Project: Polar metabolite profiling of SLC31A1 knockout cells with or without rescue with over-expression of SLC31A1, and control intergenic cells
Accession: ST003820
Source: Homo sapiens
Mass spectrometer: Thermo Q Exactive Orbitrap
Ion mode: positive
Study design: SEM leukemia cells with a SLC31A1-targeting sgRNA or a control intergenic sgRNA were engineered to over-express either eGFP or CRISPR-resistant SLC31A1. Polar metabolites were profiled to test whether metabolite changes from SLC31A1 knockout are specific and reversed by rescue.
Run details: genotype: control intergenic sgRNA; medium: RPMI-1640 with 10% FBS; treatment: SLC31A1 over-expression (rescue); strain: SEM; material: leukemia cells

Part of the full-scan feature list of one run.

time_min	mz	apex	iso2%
2.14	513.230	6.9e5	-
2.14	180.102	6.8e5	-
2.14	315.264	6.6e5	-
2.14	577.281	5.0e5	-
2.17	387.174	2.5e6	-
2.17	224.078	2.4e6	-
2.17	527.230	2.4e6	-
2.17	245.222	2.4e6	-
2.17	421.215	2.3e6	-
2.17	337.183	2.2e6	-
2.17	431.199	2.0e6	-
2.17	155.118	1.8e6	-
2.17	224.029	1.7e6	-
2.17	427.096	1.7e6	-
2.17	461.222	1.6e6	-
2.17	287.233	1.6e6	-
2.17	369.150	1.3e6	-
2.17	409.169	1.3e6	-
2.17	503.232	1.2e6	-
2.17	455.197	1.2e6	-
2.17	146.092	1.2e6	-
2.17	270.131	1.2e6	-
2.17	301.126	1.2e6	-
2.17	282.131	1.1e6	-
2.17	459.206	1.1e6	-
2.17	296.110	1.1e6	-
2.17	387.139	1.0e6	-
2.17	346.183	9.6e5	-
2.17	144.077	9.5e5	-
2.17	198.149	9.3e5	-
2.17	314.157	9.1e5	-
2.17	419.200	8.4e5	-
2.17	184.170	7.4e5	-
2.17	473.208	7.4e5	-
2.17	229.093	7.1e5	-
2.17	228.109	6.8e5	-
2.17	217.093	5.9e5	-
2.17	183.113	5.4e5	-
2.17	326.026	4.7e5	-
2.19	151.098	2.5e6	-
2.19	303.141	2.3e6	-
2.19	140.082	2.3e6	-
2.19	110.071	2.2e6	-
2.19	136.087	1.9e6	-
2.19	212.100	1.9e6	-
2.19	429.196	1.8e6	-
2.19	599.263	1.8e6	-
2.19	335.167	1.7e6	-
2.19	154.097	1.7e6	-
2.19	101.071	1.7e6	-
2.19	179.092	1.7e6	-
2.19	163.098	1.6e6	-
2.19	175.098	1.5e6	-
2.19	193.108	1.4e6	-
2.19	139.098	1.4e6	-
2.19	149.082	1.3e6	-
2.19	202.109	1.3e6	-
2.19	513.212	1.3e6	-
2.19	155.093	1.3e6	-
2.19	326.244	1.3e6	-
2.19	174.149	1.2e6	-
2.19	427.180	1.2e6	-
2.19	343.146	1.2e6	-
2.19	220.119	1.2e6	-
2.19	207.124	1.1e6	-
2.19	284.133	1.1e6	-
2.19	217.119	1.0e6	-
2.19	397.169	1.0e6	-
2.19	587.263	9.9e5	-
2.19	165.113	9.6e5	-
2.19	429.182	8.9e5	-
2.19	150.103	8.7e5	-
2.19	161.092	8.5e5	-
2.19	205.108	8.4e5	-
2.19	377.189	8.2e5	-
2.19	242.088	8.1e5	-
2.19	176.093	7.9e5	-
2.19	187.144	7.7e5	-
2.19	459.171	7.7e5	-
2.19	191.092	7.5e5	-
2.19	466.273	7.5e5	-
2.19	168.113	7.2e5	-
2.19	232.119	7.1e5	-
2.19	186.099	6.5e5	-
2.19	206.104	6.3e5	-
2.19	246.206	6.1e5	-
2.19	142.123	5.7e5	-
2.19	493.248	5.2e5	-
2.19	218.125	4.8e5	-
2.19	296.133	4.8e5	-
2.19	367.006	4.7e5	-
2.19	169.133	4.6e5	-
2.22	375.174	7.4e5	-
2.22	154.123	5.9e5	-
2.22	123.040	5.9e5	-
2.22	128.107	5.1e5	-
2.22	200.145	4.6e5	-
2.25	369.352	7.7e5	-
2.25	432.040	3.2e5	-
2.27	132.102	1.8e6	-
2.27	217.104	1.1e6	-
2.27	196.097	9.3e5	-
2.27	177.112	8.8e5	-
2.27	133.086	8.7e5	-
2.27	240.180	8.6e5	-
2.27	153.102	5.9e5	-
2.27	194.085	4.7e5	-
2.27	314.181	4.1e5	-
2.27	156.081	4.1e5	-
2.27	197.092	3.9e5	-
2.27	243.120	3.2e5	-
2.27	706.590	2.7e5	-
2.30	212.149	1.5e6	-
2.30	312.011	5.3e5	-
2.30	313.967	3.9e5	-
2.30	186.112	3.6e5	-
2.30	392.288	3.5e5	-
2.30	272.185	3.5e5	-
2.30	144.138	3.3e5	-
2.33	184.060	1.4e6	-
2.38	271.080	2.9e5	-
2.38	776.611	2.1e5	-
2.43	146.165	1.7e6	-
2.43	255.106	1.6e6	-
2.43	117.066	1.6e6	-
2.43	139.087	1.0e6	-
2.43	125.107	8.0e5	-
2.43	173.128	6.6e5	-
2.43	149.092	5.2e5	-
2.43	158.165	3.6e5	-
2.43	227.175	2.3e5	-
2.43	116.107	2.1e5	-
2.43	233.103	2.1e5	-
2.43	186.160	1.7e5	-
2.46	139.123	1.4e6	-
2.46	102.066	1.3e6	-
2.46	171.074	1.1e6	-
2.46	273.117	7.1e5	-
2.46	97.040	6.5e5	-
2.46	308.070	4.1e5	-
2.46	143.093	4.0e5	-
2.46	151.073	3.6e5	-
2.46	725.558	2.9e5	-
2.46	274.134	2.5e5	-
2.46	731.542	2.2e5	-
2.46	306.160	2.0e5	-
2.49	124.076	9.3e5	-
2.49	148.087	9.2e5	-
2.49	328.143	7.1e5	-
2.49	555.237	5.1e5	-
2.49	103.050	4.4e5	-
2.49	123.092	3.0e5	-
2.49	495.204	2.6e5	-
2.49	154.050	2.2e5	-
2.51	280.039	7.8e5	-
2.51	172.097	6.5e5	-
2.51	198.053	6.2e5	-
2.51	174.112	5.2e5	-
2.51	168.065	2.5e5	-
2.51	73.040	2.1e5	-
2.54	181.026	2.0e6	-
2.54	259.080	1.5e6	-
2.54	153.066	1.0e6	-
2.54	222.053	6.7e5	-
2.54	226.084	2.5e5	-
2.57	345.163	1.5e6	-
2.57	343.113	9.7e5	-
2.57	183.076	6.5e5	-
2.57	266.182	4.4e5	-
2.57	242.108	3.6e5	-
2.57	271.101	3.5e5	-
2.57	244.103	2.6e5	-
2.59	273.130	2.5e6	-
2.59	219.109	2.0e6	-
2.59	483.204	9.7e5	-
2.59	350.215	9.2e5	-
2.59	138.091	7.3e5	-
2.59	202.144	3.5e5	-
2.59	258.131	3.5e5	-
2.59	143.027	2.9e5	-
2.59	128.045	2.7e5	-
2.59	356.037	2.1e5	-
2.62	200.201	7.6e5	-
2.62	175.083	7.2e5	-
2.62	400.175	6.5e5	-
2.62	110.060	5.5e5	-
2.62	188.086	2.8e5	-
2.62	212.078	2.4e5	-
2.62	196.154	2.0e5	-
2.62	107.070	1.8e5	-
2.62	114.111	1.7e5	-
2.65	127.050	2.5e6	-
2.65	89.060	1.5e6	-
2.65	173.078	7.1e5	-
2.65	145.072	6.4e5	-
2.65	113.034	5.6e5	-
2.65	175.087	4.9e5	-
2.65	523.210	4.5e5	-
2.65	165.048	3.5e5	-
2.65	398.159	2.2e5	-
